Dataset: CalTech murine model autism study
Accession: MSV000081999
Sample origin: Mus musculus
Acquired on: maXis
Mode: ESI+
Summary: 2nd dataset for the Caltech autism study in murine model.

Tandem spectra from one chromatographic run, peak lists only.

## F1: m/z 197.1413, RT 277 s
98.0639 / 141,
104.9979 / 195,
105.0331 / 146,
132.9575 / 434,
136.9301 / 224,
142.9528 / 375,
155.9731 / 999,
168.1716 / 234,
169.0040 / 141,
173.9823 / 629,
179.1018 / 302,
185.1761 / 161,
186.1830 / 185,
187.0603 / 151

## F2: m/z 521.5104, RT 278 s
120.0789 / 162,
265.1223 / 159,
272.1187 / 149,
422.0860 / 174,
454.9413 / 149,
489.4989 / 174,
495.6649 / 149,
498.4935 / 999,
498.9843 / 162,
507.5100 / 149,
518.7919 / 274,
518.9721 / 193,
519.0610 / 143,
519.2609 / 156

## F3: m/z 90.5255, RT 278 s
77.9977 / 345,
78.9783 / 89,
78.9956 / 100,
87.0026 / 999

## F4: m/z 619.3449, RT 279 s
84.0459 / 99,
120.0772 / 138,
129.1020 / 246,
157.0953 / 112,
185.0923 / 202,
217.1317 / 214,
298.1723 / 109,
314.1456 / 134,
417.2546 / 104,
427.2474 / 109,
545.3260 / 95,
616.9787 / 109,
617.7122 / 163,
619.3478 / 999

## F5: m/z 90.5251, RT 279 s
77.9978 / 722,
87.0024 / 999,
89.0034 / 159

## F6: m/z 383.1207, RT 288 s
86.0932 / 187,
102.0534 / 92,
120.0768 / 101,
129.0705 / 95,
138.0541 / 89,
157.1034 / 95,
236.1311 / 166,
237.0838 / 101,
261.0479 / 104,
279.1590 / 130,
328.9741 / 151,
381.1120 / 107,
381.1679 / 122,
383.1239 / 999

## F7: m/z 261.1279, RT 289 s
76.0200 / 296,
83.0862 / 240,
86.0961 / 240,
98.9756 / 952,
158.0987 / 999,
158.9919 / 416,
177.0064 / 555,
188.0524 / 287,
195.0145 / 703,
200.1183 / 287,
201.1036 / 277,
218.0519 / 240,
233.9997 / 287,
237.0190 / 601

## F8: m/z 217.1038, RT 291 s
88.0735 / 56,
106.0838 / 99,
119.0071 / 85,
123.0810 / 105,
132.9524 / 82,
151.9655 / 105,
156.0608 / 82,
173.9588 / 99,
174.0866 / 82,
180.9755 / 76,
189.1238 / 95,
192.9702 / 89,
200.1982 / 59,
217.1031 / 999

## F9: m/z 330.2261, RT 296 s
85.0247 / 107,
86.0348 / 91,
118.0612 / 84,
126.0035 / 91,
144.0969 / 94,
145.0499 / 113,
171.0088 / 91,
171.0609 / 84,
211.9745 / 97,
246.0611 / 155,
272.0282 / 87,
291.1180 / 103,
328.1641 / 87,
330.2289 / 999

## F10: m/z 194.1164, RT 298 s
87.0462 / 154,
110.9616 / 106,
115.0575 / 93,
116.9952 / 114,
133.0878 / 142,
135.0430 / 439,
140.1011 / 130,
143.0896 / 77,
152.9963 / 89,
169.9235 / 97,
172.9771 / 110,
177.1441 / 126,
191.0195 / 106,
194.1178 / 999

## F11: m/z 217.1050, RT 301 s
98.9700 / 999,
128.9919 / 577,
132.9543 / 488,
134.9621 / 577,
135.0010 / 399,
140.0039 / 466,
151.9333 / 399,
165.0043 / 621,
166.0984 / 488,
174.9811 / 799,
175.9516 / 843,
194.9510 / 422,
195.0106 / 488,
199.0751 / 533

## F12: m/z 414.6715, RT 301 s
185.0983 / 951,
252.1302 / 156,
268.8520 / 160,
285.1435 / 185,
333.0840 / 185,
341.0221 / 165,
365.1860 / 165,
383.6796 / 173,
392.6817 / 606,
393.1750 / 357,
393.6688 / 285,
409.9667 / 165,
411.9933 / 185,
414.6712 / 999

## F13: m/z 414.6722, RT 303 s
111.0545 / 83,
126.0272 / 110,
185.0956 / 299,
186.1034 / 87,
228.1147 / 102,
229.0865 / 185,
232.1074 / 128,
251.1137 / 154,
297.1278 / 162,
327.1426 / 91,
392.6788 / 678,
393.1811 / 235,
393.6835 / 132,
414.6724 / 999

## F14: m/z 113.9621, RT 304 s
90.9482 / 102,
110.9753 / 139,
113.9625 / 999

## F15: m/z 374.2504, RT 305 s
86.0959 / 91,
110.1141 / 102,
127.1111 / 93,
130.0484 / 116,
134.0110 / 91,
261.1108 / 133,
315.1876 / 113,
328.1402 / 93,
331.1473 / 102,
358.0742 / 110,
371.8750 / 108,
372.1739 / 99,
372.2319 / 141,
374.2541 / 999

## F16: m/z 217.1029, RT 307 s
84.9600 / 114,
132.9402 / 91,
145.1095 / 84,
151.9809 / 114,
152.9887 / 114,
155.9739 / 106,
174.8751 / 114,
174.9767 / 148,
177.0042 / 198,
192.9968 / 163,
194.9612 / 99,
195.0131 / 87,
207.1392 / 129,
217.1049 / 999

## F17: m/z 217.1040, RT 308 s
79.0299 / 184,
98.9721 / 188,
130.9972 / 109,
132.9764 / 101,
174.9543 / 83,
174.9823 / 128,
177.0279 / 90,
178.9980 / 94,
184.0569 / 116,
192.9907 / 105,
195.0157 / 98,
213.1286 / 86,
215.0819 / 109,
217.1039 / 999

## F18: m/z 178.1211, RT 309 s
110.9853 / 82,
119.0455 / 124,
141.9787 / 85,
149.0045 / 61,
155.0250 / 61,
156.0003 / 79,
157.0655 / 64,
165.0075 / 73,
178.1196 / 999

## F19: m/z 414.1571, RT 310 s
122.0258 / 838,
196.0980 / 105,
211.1202 / 87,
226.1107 / 200,
233.1155 / 378,
239.1154 / 276,
240.1239 / 187,
254.1216 / 741,
275.1265 / 569,
281.1236 / 138,
284.1329 / 445,
287.1374 / 89,
293.1377 / 999,
299.1344 / 275

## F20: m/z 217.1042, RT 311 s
95.0135 / 106,
98.9712 / 78,
99.0456 / 110,
114.9451 / 96,
120.0794 / 99,
124.9909 / 128,
156.0362 / 81,
156.0613 / 103,
158.9930 / 89,
187.0776 / 92,
191.9694 / 89,
196.0650 / 131,
201.0173 / 89,
217.1031 / 999

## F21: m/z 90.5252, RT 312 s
77.9991 / 469,
78.9934 / 55,
87.0043 / 999,
88.0233 / 84

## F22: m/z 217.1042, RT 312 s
84.9557 / 68,
132.9473 / 91,
133.9237 / 72,
134.9946 / 140,
145.0315 / 122,
149.0090 / 106,
155.9749 / 87,
158.0156 / 129,
166.9965 / 80,
173.9704 / 76,
184.9945 / 99,
198.0835 / 144,
214.0173 / 114,
217.1056 / 999

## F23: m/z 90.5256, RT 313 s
87.0040 / 999,
88.0231 / 98

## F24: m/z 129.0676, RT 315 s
100.9885 / 599,
101.9921 / 371,
108.0007 / 913,
116.0008 / 999

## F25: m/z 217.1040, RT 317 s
84.9584 / 76,
89.0681 / 73,
110.0862 / 76,
133.9160 / 86,
155.9727 / 129,
164.1105 / 105,
174.9735 / 92,
184.0321 / 119,
194.9848 / 79,
195.2085 / 92,
198.9083 / 139,
201.0969 / 82,
214.9810 / 76,
217.1028 / 999

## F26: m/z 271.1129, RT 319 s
84.0788 / 89,
111.9481 / 117,
114.9494 / 93,
124.0468 / 121,
142.9513 / 121,
144.9817 / 129,
147.0823 / 109,
152.9693 / 101,
158.9938 / 161,
183.1374 / 97,
229.1220 / 101,
255.1131 / 105,
255.1538 / 129,
271.1134 / 999

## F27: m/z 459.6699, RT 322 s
129.0999 / 254,
130.0472 / 223,
179.0459 / 585,
201.1174 / 212,
233.0582 / 347,
239.1123 / 300,
254.0809 / 274,
283.1125 / 342,
283.1649 / 223,
288.1334 / 238,
308.0922 / 404,
325.1205 / 440,
443.1473 / 212,
459.6727 / 999

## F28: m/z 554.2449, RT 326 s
126.0202 / 13,
248.0297 / 12,
392.2253 / 17,
436.1878 / 15,
500.2023 / 32,
501.2224 / 35,
518.2232 / 166,
519.2311 / 54,
520.2208 / 21,
525.2361 / 14,
536.2368 / 224,
537.2413 / 71,
538.2420 / 32,
554.2458 / 999

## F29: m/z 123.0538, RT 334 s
80.0191 / 26,
99.9449 / 18,
102.0320 / 25,
105.0347 / 30,
105.0663 / 25,
110.9446 / 21,
113.9628 / 122,
123.0541 / 999

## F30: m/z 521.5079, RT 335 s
86.0975 / 487,
129.1013 / 793,
131.0782 / 680,
159.0732 / 999,
175.1171 / 487,
201.1214 / 393,
244.1293 / 368,
442.2847 / 325,
458.7506 / 462,
484.2900 / 368,
498.4906 / 756,
507.4904 / 412,
517.7939 / 325,
518.0423 / 362

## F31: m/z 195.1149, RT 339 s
118.0378 / 83,
125.0397 / 100,
130.9965 / 83,
133.0914 / 127,
134.9663 / 90,
135.0431 / 460,
136.0450 / 103,
142.9666 / 100,
153.0686 / 117,
166.0330 / 117,
173.9869 / 117,
183.1579 / 110,
191.1099 / 83,
195.1131 / 999

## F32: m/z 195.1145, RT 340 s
89.0602 / 68,
98.9838 / 120,
126.9614 / 92,
132.9591 / 96,
135.0442 / 126,
136.0844 / 65,
142.0646 / 92,
153.9284 / 92,
153.9839 / 62,
166.9978 / 83,
177.0274 / 86,
183.0782 / 105,
183.9654 / 86,
195.1158 / 999

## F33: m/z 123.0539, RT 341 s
78.0342 / 37,
80.0502 / 52,
91.0257 / 49,
96.0459 / 32,
99.9460 / 66,
109.9414 / 36,
113.9636 / 107,
117.9485 / 39,
123.0533 / 999

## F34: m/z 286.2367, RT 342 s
139.1307 / 500,
155.9758 / 309,
173.0740 / 309,
189.9474 / 529,
198.0197 / 617,
216.0238 / 411,
224.2376 / 353,
227.9508 / 411,
244.9972 / 367,
245.0985 / 705,
247.1211 / 367,
265.0995 / 338,
268.2268 / 999,
269.1776 / 338

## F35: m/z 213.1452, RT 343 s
84.9536 / 136,
130.0794 / 131,
132.9553 / 136,
132.9829 / 156,
139.0828 / 247,
142.9559 / 212,
149.9348 / 121,
150.9724 / 96,
152.0996 / 187,
161.9780 / 151,
171.0322 / 101,
191.9635 / 222,
195.1268 / 166,
213.1468 / 999

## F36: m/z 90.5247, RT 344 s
77.9976 / 622,
78.9972 / 136,
79.0106 / 123,
87.0033 / 999,
88.0289 / 145

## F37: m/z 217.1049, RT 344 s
77.0040 / 75,
98.9737 / 96,
130.9989 / 78,
132.9583 / 68,
135.1166 / 125,
149.0138 / 65,
150.9369 / 103,
153.1306 / 81,
156.9915 / 81,
174.9848 / 93,
179.0087 / 96,
180.0810 / 115,
204.0170 / 100,
217.1020 / 999

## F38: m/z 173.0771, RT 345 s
117.0658 / 99,
118.9850 / 73,
119.0434 / 93,
121.0067 / 63,
121.0983 / 103,
125.9669 / 76,
131.9307 / 106,
132.0040 / 132,
132.9565 / 165,
145.0029 / 89,
150.0094 / 106,
150.9799 / 86,
171.0894 / 96,
173.0787 / 999

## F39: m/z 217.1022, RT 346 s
85.0892 / 131,
140.0290 / 153,
146.9623 / 84,
151.9420 / 149,
159.0116 / 94,
167.9897 / 109,
171.0076 / 94,
173.9843 / 113,
174.9804 / 80,
193.9833 / 134,
194.0830 / 164,
209.0213 / 105,
213.8521 / 87,
217.1037 / 999

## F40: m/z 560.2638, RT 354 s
224.1100 / 26,
238.1074 / 26,
253.1284 / 55,
500.2117 / 52,
506.2324 / 26,
516.1866 / 26,
522.2261 / 27,
524.2441 / 94,
540.2294 / 45,
554.2423 / 99,
555.2462 / 25,
557.2458 / 111,
558.2422 / 85,
560.2598 / 999

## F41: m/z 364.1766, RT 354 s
84.0813 / 224,
134.0591 / 154,
190.1112 / 182,
212.1121 / 173,
215.2634 / 145,
221.0961 / 149,
241.1052 / 159,
244.0914 / 140,
258.1114 / 187,
266.1254 / 168,
301.1491 / 196,
301.1693 / 154,
333.1602 / 336,
364.1755 / 999

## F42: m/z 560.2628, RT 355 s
110.0041 / 25,
223.9995 / 30,
228.1515 / 23,
253.1328 / 102,
483.5829 / 29,
504.2078 / 33,
524.2502 / 54,
525.2516 / 32,
539.2323 / 30,
540.2513 / 35,
554.2491 / 47,
557.2424 / 72,
558.2435 / 133,
560.2620 / 999

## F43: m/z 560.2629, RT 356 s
84.0485 / 84,
205.1155 / 86,
253.1392 / 150,
279.0803 / 103,
343.2379 / 86,
418.3131 / 70,
440.7155 / 84,
519.5080 / 103,
537.5682 / 84,
539.1917 / 87,
552.1697 / 74,
554.2605 / 87,
557.2463 / 128,
560.2596 / 999

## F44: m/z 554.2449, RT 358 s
181.9762 / 49,
184.0855 / 59,
369.1315 / 48,
395.2986 / 55,
500.2089 / 135,
501.1958 / 53,
510.9880 / 46,
518.2296 / 151,
531.5063 / 47,
536.2368 / 90,
537.2370 / 50,
551.2363 / 46,
552.3366 / 84,
554.2457 / 999

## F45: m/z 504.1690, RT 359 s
130.0520 / 256,
211.0178 / 406,
250.1135 / 269,
291.0281 / 225,
297.1258 / 450,
338.1472 / 250,
339.0567 / 724,
339.1435 / 337,
340.0372 / 275,
340.0653 / 718,
341.0696 / 244,
447.1638 / 269,
493.6797 / 293,
504.1702 / 999

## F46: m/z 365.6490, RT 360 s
136.9989 / 75,
215.1076 / 97,
222.1125 / 91,
234.1166 / 79,
235.1248 / 129,
243.1158 / 75,
245.1149 / 186,
246.1280 / 85,
264.1278 / 320,
266.1201 / 123,
275.1288 / 538,
287.1324 / 257,
305.1407 / 999,
306.1492 / 83

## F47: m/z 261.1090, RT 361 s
113.0948 / 100,
139.9980 / 100,
183.1345 / 104,
197.1155 / 152,
202.0935 / 97,
205.0819 / 93,
207.9984 / 114,
216.0480 / 124,
220.0836 / 111,
225.1502 / 204,
243.0981 / 166,
252.1282 / 114,
254.8764 / 138,
261.1070 / 999

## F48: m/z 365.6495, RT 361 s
86.9053 / 63,
178.0682 / 65,
227.1034 / 70,
234.1078 / 77,
245.1154 / 159,
257.1046 / 85,
264.1319 / 93,
266.1219 / 159,
275.1288 / 173,
287.1302 / 181,
305.1389 / 999,
306.1482 / 127,
343.1573 / 119,
362.2146 / 65

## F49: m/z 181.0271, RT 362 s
97.9978 / 315,
98.9736 / 999,
105.0297 / 261,
116.9810 / 702,
136.0744 / 270,
138.0621 / 351,
138.9867 / 288,
139.9993 / 351,
143.9960 / 261,
158.0104 / 333,
158.9777 / 216,
159.9683 / 279,
167.0829 / 288,
176.0227 / 279

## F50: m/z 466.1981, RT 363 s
272.1037 / 38,
285.1326 / 53,
297.1240 / 62,
304.1219 / 67,
331.1279 / 33,
332.1393 / 41,
343.1340 / 39,
350.1564 / 34,
364.1576 / 33,
378.1431 / 34,
389.1519 / 34,
406.1729 / 127,
452.1747 / 35,
466.1989 / 999

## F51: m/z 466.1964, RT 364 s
93.9044 / 66,
161.0688 / 70,
166.0844 / 68,
229.1424 / 65,
237.1029 / 89,
285.1260 / 87,
291.1454 / 62,
318.1445 / 62,
343.1297 / 74,
357.1417 / 76,
378.1433 / 77,
406.1793 / 130,
462.2056 / 112,
466.1956 / 999

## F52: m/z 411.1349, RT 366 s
136.9702 / 149,
153.9963 / 999,
174.0898 / 133,
184.1065 / 160,
211.0954 / 97,
225.1451 / 97,
239.1129 / 127,
252.1053 / 102,
258.1038 / 122,
287.1497 / 158,
313.1461 / 811,
339.1532 / 172,
366.9267 / 133,
401.1944 / 97

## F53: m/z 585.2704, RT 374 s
86.0982 / 60,
156.0818 / 59,
170.0994 / 78,
212.1320 / 74,
267.1056 / 90,
284.1166 / 54,
285.1211 / 167,
287.1385 / 135,
299.1393 / 290,
300.1420 / 56,
301.1511 / 83,
354.7002 / 59,
568.2432 / 136,
585.2732 / 999

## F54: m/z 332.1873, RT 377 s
76.0235 / 45,
132.0101 / 60,
151.0589 / 33,
154.1227 / 115,
212.1126 / 127,
216.9505 / 39,
230.1169 / 34,
258.1199 / 52,
261.1942 / 33,
286.1830 / 52,
315.1667 / 34,
320.0847 / 36,
321.1452 / 36,
332.1874 / 999

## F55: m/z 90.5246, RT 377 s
77.9968 / 487,
79.0173 / 165,
82.0115 / 58,
82.9937 / 123,
87.0034 / 999

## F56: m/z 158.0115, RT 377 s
98.9734 / 999,
102.0848 / 246,
110.9900 / 307,
116.9858 / 369,
117.9603 / 100,
131.9730 / 123,
147.9461 / 161,
150.9732 / 246

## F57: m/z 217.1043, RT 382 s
97.9886 / 93,
98.9727 / 159,
124.9635 / 90,
132.9547 / 57,
136.9587 / 72,
150.9701 / 99,
156.9774 / 78,
175.0260 / 66,
175.9943 / 96,
176.9822 / 39,
177.0137 / 111,
193.0217 / 78,
217.1028 / 999

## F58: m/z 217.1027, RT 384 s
98.9739 / 70,
116.9878 / 76,
134.9565 / 70,
150.9911 / 79,
155.9743 / 88,
156.9786 / 70,
169.9903 / 67,
174.9885 / 79,
184.0118 / 91,
191.0545 / 93,
192.9849 / 102,
194.9800 / 76,
197.9774 / 82,
217.1031 / 999

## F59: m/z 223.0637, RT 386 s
97.9912 / 341,
118.0422 / 317,
120.0829 / 439,
132.0056 / 317,
140.9665 / 414,
149.1296 / 317,
158.9977 / 426,
165.0648 / 292,
177.0532 / 353,
181.0072 / 256,
190.0256 / 256,
191.0019 / 463,
207.0275 / 999,
209.0126 / 524

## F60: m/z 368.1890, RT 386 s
88.0410 / 104,
126.0369 / 93,
131.0851 / 153,
132.0097 / 197,
150.1358 / 93,
201.0896 / 119,
219.1171 / 116,
256.0888 / 127,
271.1045 / 87,
279.0097 / 96,
299.1388 / 101,
306.8415 / 87,
311.1194 / 98,
368.1878 / 999

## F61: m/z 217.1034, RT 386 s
98.9764 / 70,
128.9808 / 75,
134.9520 / 65,
139.9990 / 117,
140.0445 / 75,
141.0272 / 67,
145.1203 / 70,
151.9373 / 62,
163.1083 / 72,
169.0392 / 80,
190.0567 / 67,
194.0194 / 67,
197.1117 / 62,
217.1044 / 999

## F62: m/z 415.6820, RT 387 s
99.0402 / 73,
141.0318 / 85,
195.0931 / 99,
225.1020 / 83,
227.1187 / 90,
229.0896 / 149,
237.1029 / 76,
255.0623 / 94,
285.1253 / 131,
287.1418 / 124,
299.1406 / 999,
300.1388 / 147,
357.1002 / 110,
400.1061 / 85

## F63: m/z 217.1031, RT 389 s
95.0135 / 55,
99.9723 / 67,
133.9239 / 55,
140.0012 / 131,
156.9827 / 50,
157.0069 / 149,
174.9353 / 64,
176.0398 / 79,
176.1872 / 55,
180.0127 / 82,
184.0900 / 79,
193.9552 / 96,
212.9853 / 76,
217.1052 / 999

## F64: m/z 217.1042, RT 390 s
87.0409 / 67,
124.0543 / 87,
130.9985 / 90,
131.0896 / 84,
133.9285 / 151,
135.9280 / 62,
167.0699 / 78,
174.9869 / 84,
176.9535 / 67,
184.0405 / 62,
192.9871 / 64,
193.0286 / 76,
194.9798 / 70,
217.1028 / 999

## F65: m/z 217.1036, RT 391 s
98.9734 / 130,
102.0545 / 93,
102.9678 / 119,
133.9192 / 134,
137.9873 / 137,
155.9844 / 111,
174.9639 / 78,
181.1521 / 111,
186.0519 / 108,
193.0249 / 78,
195.0802 / 123,
211.9932 / 78,
215.0872 / 167,
217.1050 / 999

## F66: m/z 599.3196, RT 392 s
120.0795 / 999,
184.0718 / 207,
185.1649 / 212,
204.1304 / 284,
233.1679 / 356,
299.1419 / 195,
301.1499 / 250,
374.7031 / 195,
434.2037 / 423,
512.7960 / 808,
533.2809 / 237,
533.3118 / 309,
590.3299 / 300,
599.3271 / 305

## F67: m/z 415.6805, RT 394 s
185.0970 / 145,
195.1020 / 214,
237.1013 / 141,
239.1319 / 156,
241.1232 / 159,
270.1110 / 217,
272.1292 / 145,
285.1196 / 279,
287.1354 / 489,
297.1257 / 177,
299.1386 / 999,
300.1392 / 210,
315.1357 / 192,
413.2142 / 221

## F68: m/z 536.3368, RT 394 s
145.0974 / 183,
175.1085 / 135,
253.1913 / 180,
269.1851 / 228,
379.2908 / 135,
397.3036 / 156,
412.0074 / 159,
437.2852 / 156,
488.9478 / 135,
500.3201 / 283,
518.3283 / 595,
519.3381 / 152,
520.3247 / 138,
536.3358 / 999

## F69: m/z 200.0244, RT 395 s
98.9730 / 999,
107.0684 / 329,
109.0530 / 421,
116.9754 / 421,
117.9585 / 421,
121.1029 / 368,
126.9725 / 500,
140.0020 / 710,
140.9608 / 434,
158.9762 / 368,
176.0204 / 670,
177.0080 / 749,
177.9682 / 408,
197.0647 / 355

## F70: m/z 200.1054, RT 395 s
98.9737 / 118,
109.1073 / 45,
116.9849 / 89,
140.0028 / 52,
140.0653 / 62,
148.9794 / 43,
158.9566 / 60,
158.9980 / 79,
168.0679 / 39,
171.0170 / 42,
176.0222 / 50,
177.0047 / 51,
185.9977 / 47,
200.1071 / 999

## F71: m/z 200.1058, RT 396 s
98.9756 / 83,
136.0534 / 56,
139.9996 / 101,
140.9914 / 92,
152.0057 / 56,
158.9640 / 88,
158.9871 / 54,
159.9749 / 74,
164.9814 / 50,
175.9855 / 61,
177.0047 / 205,
177.9606 / 59,
195.1445 / 70,
200.1056 / 999

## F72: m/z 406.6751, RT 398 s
99.9896 / 108,
152.0027 / 191,
170.0694 / 191,
185.0948 / 320,
229.0819 / 531,
271.1085 / 106,
285.1205 / 111,
286.1363 / 223,
287.1418 / 234,
299.1372 / 999,
300.1415 / 351,
314.0703 / 100,
346.9779 / 100,
392.6888 / 117

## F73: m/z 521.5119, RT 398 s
190.0515 / 140,
195.1763 / 140,
218.0207 / 144,
229.9140 / 135,
251.8090 / 153,
295.9632 / 126,
377.1813 / 149,
410.1371 / 130,
429.8768 / 130,
486.5832 / 158,
498.4896 / 999,
507.5005 / 360,
507.7435 / 140,
519.8917 / 185

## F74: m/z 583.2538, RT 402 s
84.0824 / 88,
209.1105 / 133,
238.0967 / 63,
251.1203 / 84,
253.1343 / 166,
269.1349 / 105,
286.1297 / 88,
297.1207 / 708,
298.1235 / 223,
299.1315 / 160,
378.9912 / 70,
510.2124 / 67,
535.0069 / 65,
583.2598 / 999

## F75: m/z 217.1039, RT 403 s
98.9743 / 78,
116.9826 / 69,
117.0005 / 98,
128.9522 / 98,
133.9265 / 58,
134.9635 / 58,
135.9214 / 81,
136.9215 / 66,
151.9359 / 55,
159.0081 / 75,
200.9468 / 58,
202.9984 / 75,
207.0348 / 49,
217.1031 / 999

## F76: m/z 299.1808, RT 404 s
85.0743 / 80,
96.0487 / 95,
105.0690 / 61,
126.0530 / 119,
145.0987 / 72,
165.0125 / 66,
176.0072 / 98,
176.9578 / 58,
211.1157 / 64,
244.9829 / 80,
246.0180 / 77,
258.9862 / 77,
276.8607 / 77,
299.1803 / 999

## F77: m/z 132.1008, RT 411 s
86.0959 / 939,
104.0035 / 64,
113.9496 / 112,
129.0285 / 112,
132.0994 / 999

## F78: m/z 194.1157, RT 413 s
80.9490 / 103,
106.0709 / 67,
109.0236 / 113,
116.9569 / 96,
118.0646 / 89,
132.0041 / 74,
135.0441 / 517,
141.0013 / 92,
142.9411 / 74,
151.9449 / 74,
152.9368 / 64,
169.9772 / 64,
183.0088 / 128,
194.1146 / 999

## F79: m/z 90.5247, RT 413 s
78.0003 / 84,
79.0185 / 80,
87.0025 / 999,
88.0217 / 126,
89.0141 / 107

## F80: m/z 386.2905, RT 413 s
83.0825 / 64,
85.0258 / 98,
125.0229 / 79,
183.1154 / 60,
189.1612 / 69,
261.0228 / 98,
282.9211 / 72,
297.1274 / 62,
320.9676 / 74,
343.1945 / 86,
348.0688 / 72,
361.9809 / 64,
377.0710 / 88,
386.2903 / 999

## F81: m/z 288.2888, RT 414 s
88.0758 / 100,
106.0826 / 37,
107.0898 / 35,
113.0605 / 56,
147.1153 / 35,
194.9796 / 51,
212.0936 / 42,
229.0471 / 54,
244.1377 / 42,
246.9902 / 42,
265.0610 / 80,
270.1128 / 54,
278.9091 / 44,
288.2902 / 999

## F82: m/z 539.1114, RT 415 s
184.0731 / 181,
203.1181 / 68,
256.2127 / 57,
411.0168 / 139,
437.5085 / 54,
438.0810 / 62,
480.1035 / 63,
498.4962 / 178,
504.3504 / 68,
507.5027 / 60,
508.9022 / 62,
518.3161 / 80,
520.3054 / 65,
539.1114 / 999

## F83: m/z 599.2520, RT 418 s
210.0932 / 71,
225.0988 / 39,
227.1155 / 73,
253.0970 / 93,
253.1276 / 117,
254.1040 / 37,
254.1420 / 115,
269.1220 / 116,
270.1238 / 43,
271.1062 / 171,
287.1366 / 999,
288.1419 / 204,
313.1141 / 50,
599.2510 / 56

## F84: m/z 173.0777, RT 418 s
90.9463 / 122,
112.9538 / 114,
130.9924 / 84,
132.0014 / 247,
132.9563 / 95,
148.9760 / 122,
149.9354 / 80,
150.0128 / 262,
151.9365 / 99,
159.9543 / 106,
159.9833 / 110,
171.0586 / 118,
173.0777 / 999

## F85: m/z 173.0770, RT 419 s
89.0089 / 133,
132.0037 / 171,
132.9538 / 171,
135.0822 / 95,
141.0661 / 118,
148.9954 / 114,
149.0458 / 99,
150.0000 / 68,
150.9648 / 68,
155.9756 / 46,
159.0055 / 118,
162.0786 / 110,
173.0777 / 999

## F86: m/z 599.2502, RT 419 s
123.0682 / 68,
210.0906 / 94,
216.1277 / 96,
225.0989 / 100,
239.1140 / 88,
253.0966 / 115,
269.1346 / 82,
271.1058 / 72,
287.1357 / 999,
288.1435 / 117,
379.0589 / 74,
381.3828 / 76,
395.1139 / 72,
556.2711 / 76

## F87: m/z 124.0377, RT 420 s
80.0490 / 45,
89.9389 / 11,
100.0311 / 18,
106.0073 / 19,
113.9617 / 27,
114.9620 / 15,
124.0379 / 999

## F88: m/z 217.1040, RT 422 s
133.9264 / 60,
133.9419 / 81,
136.9307 / 84,
136.9575 / 68,
151.9341 / 62,
173.0437 / 62,
173.9980 / 62,
175.0627 / 81,
177.0284 / 100,
184.0116 / 62,
193.0152 / 87,
201.1156 / 76,
205.0884 / 65,
217.1004 / 999

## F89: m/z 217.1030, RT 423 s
114.9629 / 70,
116.1069 / 70,
125.0935 / 112,
135.0359 / 86,
151.0513 / 118,
161.0616 / 109,
174.9617 / 109,
176.9749 / 144,
180.9772 / 80,
193.0815 / 144,
194.1111 / 93,
199.1105 / 73,
205.0871 / 77,
217.1016 / 999

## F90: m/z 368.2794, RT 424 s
98.1028 / 57,
123.0406 / 46,
131.0786 / 37,
207.0933 / 40,
212.0168 / 37,
220.9939 / 52,
240.0320 / 38,
251.1614 / 40,
279.9654 / 38,
312.1483 / 37,
346.9817 / 40,
351.9511 / 41,
366.2627 / 180,
368.2805 / 999

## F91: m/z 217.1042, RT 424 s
84.0802 / 60,
130.9918 / 65,
133.9275 / 116,
133.9718 / 58,
134.8830 / 63,
143.1058 / 68,
152.9724 / 60,
158.9467 / 75,
171.0748 / 88,
173.0588 / 75,
176.9733 / 91,
202.0255 / 55,
202.0867 / 73,
217.1039 / 999
